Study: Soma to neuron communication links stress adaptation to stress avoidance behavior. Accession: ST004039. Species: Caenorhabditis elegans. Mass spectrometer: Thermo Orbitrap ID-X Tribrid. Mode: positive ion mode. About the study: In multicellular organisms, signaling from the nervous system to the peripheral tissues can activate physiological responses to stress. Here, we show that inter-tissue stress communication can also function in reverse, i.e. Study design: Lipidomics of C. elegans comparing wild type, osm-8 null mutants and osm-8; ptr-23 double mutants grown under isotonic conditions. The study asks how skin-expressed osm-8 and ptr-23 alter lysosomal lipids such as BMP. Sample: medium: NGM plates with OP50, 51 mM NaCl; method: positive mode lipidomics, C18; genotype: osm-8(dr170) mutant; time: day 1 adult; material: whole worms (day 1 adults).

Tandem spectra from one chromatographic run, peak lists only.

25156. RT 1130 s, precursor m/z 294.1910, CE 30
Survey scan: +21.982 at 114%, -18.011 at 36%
mz: 168.1862 111.8888 241.9573 96.8924
rel. int.: 100 97 92 91

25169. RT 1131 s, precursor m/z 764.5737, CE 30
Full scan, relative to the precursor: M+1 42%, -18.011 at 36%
mz: 102.1276 381.4115 659.6886 428.1009 97.9731 439.3226
rel. int.: 100 7 6 5 5 5

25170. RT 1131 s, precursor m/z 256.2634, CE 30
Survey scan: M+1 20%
mz: 256.2631 197.0046 100.9728
rel. int.: 100 8 8

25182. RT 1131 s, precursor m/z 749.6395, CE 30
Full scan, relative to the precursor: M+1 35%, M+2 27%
mz: 88.1119 142.8299 496.8980 607.5486
rel. int.: 100 11 10 10

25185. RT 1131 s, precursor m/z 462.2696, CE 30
mz: 88.1117 102.1277 97.0648 61.0763
rel. int.: 100 70 30 19

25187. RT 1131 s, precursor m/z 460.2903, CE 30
mz: 88.1120 159.0656 383.3157 119.0855 102.1274 59.0603 316.7565
rel. int.: 100 92 80 69 65 30 26

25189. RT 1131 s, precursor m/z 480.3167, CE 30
mz: 88.1117 335.3214 242.1950 104.0916
rel. int.: 100 25 23 20

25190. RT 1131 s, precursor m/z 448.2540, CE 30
mz: 88.1118 54.1071 360.8920 201.5594 59.0603 60.3248 204.2902
rel. int.: 100 10 10 10 10 10 9

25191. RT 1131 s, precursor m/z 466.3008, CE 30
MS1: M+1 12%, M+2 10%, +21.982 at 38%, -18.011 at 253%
mz: 55.1768 206.9480 109.2252 296.9605 71.6623 75.1241
rel. int.: 100 93 88 84 79 77

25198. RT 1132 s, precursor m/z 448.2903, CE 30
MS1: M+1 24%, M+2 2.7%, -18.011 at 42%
mz: 88.1119 102.1278 59.0606 365.9930
rel. int.: 100 19 18 11

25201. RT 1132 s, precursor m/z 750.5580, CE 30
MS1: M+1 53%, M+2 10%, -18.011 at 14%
mz: 88.1119 303.1238 106.3903 596.1549 189.2695
rel. int.: 100 3 3 3 3

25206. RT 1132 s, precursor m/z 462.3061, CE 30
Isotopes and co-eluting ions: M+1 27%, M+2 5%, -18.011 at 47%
mz: 88.1117 102.1277 59.0041 223.2796
rel. int.: 100 49 19 17

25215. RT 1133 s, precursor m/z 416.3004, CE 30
mz: 88.1120 102.1279 84.8961 167.1742
rel. int.: 100 35 20 19

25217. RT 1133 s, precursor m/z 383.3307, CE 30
mz: 383.3312 88.1120 74.9179 102.1275 141.9504 74.9853
rel. int.: 100 28 15 15 13 13

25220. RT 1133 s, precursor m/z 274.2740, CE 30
mz: 274.2735 193.1230 64.5729 174.3177 125.0067
rel. int.: 100 16 14 13 12

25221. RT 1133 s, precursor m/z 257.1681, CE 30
mz: 257.1678 139.2187 137.3716 231.0929 250.3583 136.3821 96.5806
rel. int.: 100 17 17 17 16 14 13

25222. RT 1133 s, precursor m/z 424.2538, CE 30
mz: 133.0865 89.0598 88.1118 306.1880 326.3975 106.0434
rel. int.: 100 90 56 53 49 45

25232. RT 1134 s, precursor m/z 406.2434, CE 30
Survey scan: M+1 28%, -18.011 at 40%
mz: 88.1120 122.7575 140.3223 96.8043 100.0771
rel. int.: 100 30 28 28 26

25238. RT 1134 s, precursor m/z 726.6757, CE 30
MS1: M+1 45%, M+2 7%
mz: 144.9312 229.4865 346.4150 201.1531
rel. int.: 100 99 90 89

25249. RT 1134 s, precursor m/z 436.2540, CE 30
mz: 149.0233 167.0339 71.0855 82.1280 93.3463 79.1166
rel. int.: 100 20 14 6 5 5

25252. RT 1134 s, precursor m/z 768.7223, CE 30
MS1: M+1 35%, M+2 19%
mz: 88.1123 184.0756 101.1018 109.0338 128.0804
rel. int.: 100 36 32 31 30

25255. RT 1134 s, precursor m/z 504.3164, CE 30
mz: 88.1119 102.1277 59.0603
rel. int.: 100 32 27

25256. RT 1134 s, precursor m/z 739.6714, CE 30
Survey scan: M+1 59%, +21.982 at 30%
mz: 501.8512 100.9140 638.6837 86.0396
rel. int.: 100 98 90 88

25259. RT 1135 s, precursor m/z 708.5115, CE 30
mz: 495.2632 551.3321 607.3960 663.4524 589.5184 423.3469 409.3330 85.0652 360.9242 552.3347 449.0664
rel. int.: 100 84 72 47 40 38 32 23 17 17 15

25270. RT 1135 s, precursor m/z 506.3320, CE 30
mz: 88.1118 122.7521 321.3874
rel. int.: 100 17 16

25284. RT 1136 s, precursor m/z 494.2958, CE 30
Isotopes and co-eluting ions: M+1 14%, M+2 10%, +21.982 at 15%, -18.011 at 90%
mz: 102.1277 59.0603 88.1116 452.2820 250.1129
rel. int.: 100 75 58 39 38

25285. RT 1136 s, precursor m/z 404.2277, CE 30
mz: 88.1122 74.0968 102.1283 59.0602
rel. int.: 100 27 24 22

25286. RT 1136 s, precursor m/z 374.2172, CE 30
mz: 88.1120 74.0960 54.0562 248.9324 102.1275 196.1040
rel. int.: 100 32 29 28 28 26

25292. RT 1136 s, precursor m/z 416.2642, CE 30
mz: 88.1120 102.1276 59.0602 402.0565 74.0966
rel. int.: 100 42 37 35 28

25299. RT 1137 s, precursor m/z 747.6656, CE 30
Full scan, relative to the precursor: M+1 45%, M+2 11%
mz: 117.0367 432.3866 441.3374 166.0172 278.1656
rel. int.: 100 54 33 31 28

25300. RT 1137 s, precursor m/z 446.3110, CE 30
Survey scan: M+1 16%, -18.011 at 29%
mz: 88.1118 102.1278 59.0601 287.9905
rel. int.: 100 35 25 15

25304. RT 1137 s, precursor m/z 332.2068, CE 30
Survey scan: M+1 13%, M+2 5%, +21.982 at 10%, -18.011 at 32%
mz: 88.1120 216.2483 108.9055 223.2744
rel. int.: 100 41 41 40

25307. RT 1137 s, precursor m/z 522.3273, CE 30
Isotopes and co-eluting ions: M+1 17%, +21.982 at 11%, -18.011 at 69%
mz: 88.1120 102.1278 55.7060 90.9989 110.7301
rel. int.: 100 38 35 35 33

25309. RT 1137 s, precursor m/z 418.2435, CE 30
mz: 88.1119 102.1280 59.0604 118.0404
rel. int.: 100 37 28 20

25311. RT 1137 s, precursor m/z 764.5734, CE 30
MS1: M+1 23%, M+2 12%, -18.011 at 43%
mz: 102.1275 121.8801 294.3160 428.6848 446.0394
rel. int.: 100 5 5 5 5

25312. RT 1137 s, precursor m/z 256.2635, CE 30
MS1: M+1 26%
mz: 256.2632 78.6886 71.7066 54.1162 57.4638 64.5737 80.3005
rel. int.: 100 11 10 10 9 9 9

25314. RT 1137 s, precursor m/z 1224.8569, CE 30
mz: 184.0737 803.5313 222.2604 468.8133 583.3270 385.0630 204.9189 219.1605
rel. int.: 100 97 92 91 85 84 79 70

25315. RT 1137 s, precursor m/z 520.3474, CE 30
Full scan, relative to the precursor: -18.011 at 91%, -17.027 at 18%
mz: 88.1120 102.1276 68.6892 228.9675 228.2960 99.8061
rel. int.: 100 47 31 31 28 26

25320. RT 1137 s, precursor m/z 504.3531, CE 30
mz: 88.1115 102.1277 59.0605 210.3879 99.7756 101.2937 80.2540 110.8309 64.2501
rel. int.: 100 55 41 27 22 21 20 18 18

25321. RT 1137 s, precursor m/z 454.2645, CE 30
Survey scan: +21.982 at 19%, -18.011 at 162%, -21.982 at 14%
mz: 88.1119 178.6683 62.5132 198.6923 167.4205 70.4751 152.3248 124.1502 88.4359
rel. int.: 100 61 60 51 46 45 44 44 43

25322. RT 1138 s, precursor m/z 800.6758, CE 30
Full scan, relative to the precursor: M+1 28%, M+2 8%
mz: 184.0745 122.7685 205.1761 789.8151
rel. int.: 100 53 52 52

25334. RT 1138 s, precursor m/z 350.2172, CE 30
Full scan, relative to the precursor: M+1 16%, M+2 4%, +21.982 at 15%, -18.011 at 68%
mz: 89.9339 58.8042 102.6787
rel. int.: 100 90 88

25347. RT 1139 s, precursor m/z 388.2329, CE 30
mz: 88.1119 271.9537 167.9968 59.0604
rel. int.: 100 12 11 11

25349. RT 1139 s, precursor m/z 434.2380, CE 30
mz: 88.1120 55.5141 318.1625 59.8422 106.8371
rel. int.: 100 19 17 16 16

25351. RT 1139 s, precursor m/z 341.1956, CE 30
mz: 287.9670 171.9947 251.9328 242.9682 79.9639
rel. int.: 100 97 88 82 75

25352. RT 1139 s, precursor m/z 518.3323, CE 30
mz: 88.1120 102.1280 59.0603 99.8768
rel. int.: 100 53 32 26

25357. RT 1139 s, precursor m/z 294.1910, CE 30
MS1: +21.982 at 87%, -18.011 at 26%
mz: 117.8836 270.7354 50.0323 51.9139
rel. int.: 100 97 94 89

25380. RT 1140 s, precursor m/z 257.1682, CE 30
mz: 257.1669 75.9575 219.9296 122.8879 134.9352
rel. int.: 100 19 16 15 14

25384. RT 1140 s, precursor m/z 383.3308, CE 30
mz: 383.3286 88.1118 116.5109 192.5145 54.8402 84.1644 96.1965 298.6577 158.4980 149.8261
rel. int.: 100 28 14 13 13 13 13 12 12 11

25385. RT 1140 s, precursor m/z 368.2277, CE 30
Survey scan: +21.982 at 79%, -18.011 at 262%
mz: 52.5405 81.5221 182.4731 95.7079 246.5431 246.8367
rel. int.: 100 84 81 79 75 72

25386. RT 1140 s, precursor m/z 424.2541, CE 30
mz: 239.1499 88.1119 50.9464 60.0110
rel. int.: 100 70 54 50

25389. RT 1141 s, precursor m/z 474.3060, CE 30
mz: 88.1119 59.0605 455.7677 453.2898 311.2865 391.4442
rel. int.: 100 45 27 26 26 25

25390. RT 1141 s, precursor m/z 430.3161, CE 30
mz: 88.1120 59.0601 303.7957 83.0877
rel. int.: 100 22 20 17

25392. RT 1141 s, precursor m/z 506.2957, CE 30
mz: 88.1121 102.1278 63.9689 74.2164 118.6202
rel. int.: 100 23 15 14 14

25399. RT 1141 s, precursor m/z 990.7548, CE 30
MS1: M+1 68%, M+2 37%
mz: 282.2797 132.9475 109.1054 421.5123 348.7489
rel. int.: 100 46 45 43 38

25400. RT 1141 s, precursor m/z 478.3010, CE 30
mz: 88.1119
rel. int.: 100

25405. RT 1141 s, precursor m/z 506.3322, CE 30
mz: 88.1118 76.1112 426.4769 68.0171
rel. int.: 100 21 20 19

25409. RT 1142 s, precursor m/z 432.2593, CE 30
mz: 88.1120 102.1277 51.0760 51.0727
rel. int.: 100 21 16 14

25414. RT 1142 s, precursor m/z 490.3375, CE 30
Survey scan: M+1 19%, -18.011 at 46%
mz: 88.1120 58.7562 99.7494 143.5479 380.3245 58.3722 68.7442 157.6220 207.9126 71.4022
rel. int.: 100 24 23 22 21 21 21 21 20 17

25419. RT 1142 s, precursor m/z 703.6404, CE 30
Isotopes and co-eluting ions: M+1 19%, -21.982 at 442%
mz: 703.6392 89.0592 133.0862 210.2398 700.0112
rel. int.: 100 28 26 17 15

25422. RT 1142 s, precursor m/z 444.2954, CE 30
mz: 88.1118 102.1276 392.0751 198.7827
rel. int.: 100 36 23 22

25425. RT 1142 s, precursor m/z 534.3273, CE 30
mz: 88.1121 102.1277 59.0603 264.0060
rel. int.: 100 42 40 36

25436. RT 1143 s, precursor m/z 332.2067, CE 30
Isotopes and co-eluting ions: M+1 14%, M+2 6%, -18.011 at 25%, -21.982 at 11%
mz: 88.1119 71.0245 59.9463 90.5290 55.7852 171.2673 282.6685
rel. int.: 100 48 45 41 40 39 38

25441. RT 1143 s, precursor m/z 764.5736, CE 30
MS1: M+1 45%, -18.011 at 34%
mz: 102.1276 82.2756 200.7269 121.2723 394.5306
rel. int.: 100 5 4 4 4

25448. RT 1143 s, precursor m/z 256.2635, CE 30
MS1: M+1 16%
mz: 256.2634 194.0092 119.0477
rel. int.: 100 12 10

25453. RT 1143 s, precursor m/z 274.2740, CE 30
mz: 274.2743 138.6767 113.0588 51.9054
rel. int.: 100 16 15 13

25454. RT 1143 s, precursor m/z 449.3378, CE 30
mz: 59.0603 88.1119 74.5781 105.7073 99.0435 132.2110
rel. int.: 100 51 17 16 16 15

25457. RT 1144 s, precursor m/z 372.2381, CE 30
mz: 88.1118 102.1272 150.0276 287.7214
rel. int.: 100 23 20 17

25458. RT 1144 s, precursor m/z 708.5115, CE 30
mz: 551.3287 495.2689 607.3941 663.4487 409.3326 88.1119 431.5254
rel. int.: 100 85 55 28 26 21 18

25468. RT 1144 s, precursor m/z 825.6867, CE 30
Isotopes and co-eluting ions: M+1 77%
mz: 182.0806 184.0744 617.8142 797.9456 95.0852
rel. int.: 100 21 16 15 14

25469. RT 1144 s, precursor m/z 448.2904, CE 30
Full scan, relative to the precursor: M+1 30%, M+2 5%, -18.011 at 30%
mz: 88.1119 102.1276 192.1096 117.6567
rel. int.: 100 14 10 9

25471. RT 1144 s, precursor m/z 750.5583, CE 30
mz: 88.1120 156.1593 301.8148 694.6167
rel. int.: 100 4 3 3

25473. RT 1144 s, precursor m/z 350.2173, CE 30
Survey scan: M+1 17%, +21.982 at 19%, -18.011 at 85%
mz: 54.6858 114.8859
rel. int.: 100 93

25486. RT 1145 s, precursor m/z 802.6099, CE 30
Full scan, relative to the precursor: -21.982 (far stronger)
mz: 802.6099 184.0737 279.5649 295.1503 180.3349 103.3716
rel. int.: 100 24 14 13 12 11

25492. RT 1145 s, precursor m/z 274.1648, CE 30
mz: 239.1296 193.1225 121.9919 178.0460
rel. int.: 100 72 65 63

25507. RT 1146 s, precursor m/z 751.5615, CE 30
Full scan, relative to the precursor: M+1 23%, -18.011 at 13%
mz: 88.1119 89.1159 520.4252 217.0757
rel. int.: 100 9 4 4

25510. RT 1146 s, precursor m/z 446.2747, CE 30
mz: 88.1120 102.1276 59.0604 247.4989 71.1531 102.1715 76.8115 119.6971 115.7288 62.5467 116.1983 78.7093 67.2851
rel. int.: 100 25 16 12 12 11 11 11 11 11 11 10 10

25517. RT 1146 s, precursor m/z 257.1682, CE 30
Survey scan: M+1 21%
mz: 257.1671 98.9135 231.0488
rel. int.: 100 13 11

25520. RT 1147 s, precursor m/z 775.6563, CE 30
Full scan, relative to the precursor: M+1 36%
mz: 184.0736 97.9324 464.1122 608.6486
rel. int.: 100 49 46 42

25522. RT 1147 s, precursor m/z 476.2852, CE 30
mz: 88.1119 102.1278 59.7838 84.7167
rel. int.: 100 33 21 20

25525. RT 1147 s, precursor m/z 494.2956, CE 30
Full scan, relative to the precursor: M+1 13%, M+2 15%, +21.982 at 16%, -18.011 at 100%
mz: 102.1277 88.1115 384.4754 103.1305
rel. int.: 100 38 33 33

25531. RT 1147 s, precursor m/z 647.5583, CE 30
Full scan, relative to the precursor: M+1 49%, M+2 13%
mz: 647.5623 71.9513 441.2943 221.7576 199.9537 209.0760
rel. int.: 100 6 4 2 2 2

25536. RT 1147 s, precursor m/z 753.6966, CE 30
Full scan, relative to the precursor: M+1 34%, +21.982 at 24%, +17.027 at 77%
mz: 113.0599 184.0738 173.0816 516.3599 156.8559 382.6616 359.8274
rel. int.: 100 66 30 30 29 29 28

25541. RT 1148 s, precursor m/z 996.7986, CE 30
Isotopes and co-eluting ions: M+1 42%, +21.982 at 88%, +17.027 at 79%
mz: 282.2788 310.3106 589.5205 617.5526
rel. int.: 100 85 30 23

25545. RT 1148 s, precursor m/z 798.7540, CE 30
mz: 505.4257 161.1334 555.4431 119.0851 121.1015 135.1174 95.0858 541.4296 133.1010 283.2274 285.0923 320.9231 357.6666 106.0461
rel. int.: 100 89 82 65 64 55 51 49 37 37 37 36 35 34

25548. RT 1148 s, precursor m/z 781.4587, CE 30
mz: 182.0804 118.1231 102.1275
rel. int.: 100 51 31

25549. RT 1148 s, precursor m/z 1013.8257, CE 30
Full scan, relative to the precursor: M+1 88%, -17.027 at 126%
mz: 282.2790 310.3114 137.2667 156.6760 255.5963 129.2987
rel. int.: 100 53 49 43 43 42

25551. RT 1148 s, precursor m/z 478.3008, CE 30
mz: 88.1119 59.0604
rel. int.: 100 3

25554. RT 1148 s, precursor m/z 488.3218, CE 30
mz: 88.1119 102.1269 343.3876 53.0302
rel. int.: 100 21 20 16

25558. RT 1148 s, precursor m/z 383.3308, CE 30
mz: 383.3310 88.1119 243.0560 60.9257 50.0323
rel. int.: 100 31 16 14 13

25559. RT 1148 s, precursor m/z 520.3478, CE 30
mz: 88.1120 102.1274 348.8270 61.0831
rel. int.: 100 61 33 30
